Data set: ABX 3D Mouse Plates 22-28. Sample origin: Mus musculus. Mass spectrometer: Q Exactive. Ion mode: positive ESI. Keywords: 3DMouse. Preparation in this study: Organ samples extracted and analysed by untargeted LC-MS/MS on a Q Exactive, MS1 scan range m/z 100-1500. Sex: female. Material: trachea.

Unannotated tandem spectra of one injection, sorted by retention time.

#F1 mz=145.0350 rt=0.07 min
84.960[0.12] / 97.008[0.07] / 103.955[0.04] / 104.009[0.04] / 121.966[0.14] / 122.019[1.00]

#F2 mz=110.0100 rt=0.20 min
68.982[0.42] / 82.014[0.22] / 86.993[0.66] / 87.993[0.05] / 100.024[0.66] / 101.025[0.06] / 105.003[1.00] / 106.004[0.07]

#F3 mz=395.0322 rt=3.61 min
102.123[0.03] / 214.957[0.04] / 271.864[0.03] / 338.357[0.03] / 349.028[0.06] / 367.038[1.00] / 368.038[0.05] / 370.025[0.12] / 385.049[0.87]

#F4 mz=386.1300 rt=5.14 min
52.914[0.04] / 53.075[0.03] / 106.065[0.05] / 156.011[0.07] / 186.154[0.05] / 229.109[0.49] / 230.115[0.27] / 231.125[0.22] / 386.128[1.00]

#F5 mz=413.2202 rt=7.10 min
293.178[0.47] / 294.182[0.05] / 311.188[1.00] / 312.192[0.08] / 329.199[0.09] / 367.216[0.13]

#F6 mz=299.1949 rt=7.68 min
62.070[0.04] / 111.026[0.04] / 299.195[1.00]

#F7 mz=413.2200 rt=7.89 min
131.000[0.31] / 157.016[0.27] / 166.985[0.32] / 181.052[0.24] / 189.005[0.28] / 231.016[0.47] / 245.032[1.00] / 259.047[0.76] / 273.064[0.31] / 413.219[0.70]

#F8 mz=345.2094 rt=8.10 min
75.054[0.06] / 78.103[0.06] / 216.912[0.06] / 276.157[0.06] / 345.210[1.00]

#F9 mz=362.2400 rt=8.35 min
56.965[0.03] / 321.209[0.84] / 322.211[0.04] / 339.220[1.00] / 340.223[0.12] / 357.230[0.09]

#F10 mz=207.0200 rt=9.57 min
115.964[1.00] / 116.972[0.06] / 133.974[0.24] / 156.990[0.03] / 165.114[0.04] / 165.991[0.08] / 184.002[0.11]

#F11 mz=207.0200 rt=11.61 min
115.964[1.00] / 133.975[0.34] / 165.991[0.08] / 184.002[0.14]

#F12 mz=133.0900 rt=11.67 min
59.931[0.06] / 62.929[0.06] / 64.928[0.85] / 89.002[0.50] / 89.060[1.00] / 98.007[0.34] / 110.059[0.08] / 117.959[0.07] / 118.968[0.09] / 123.964[0.79]
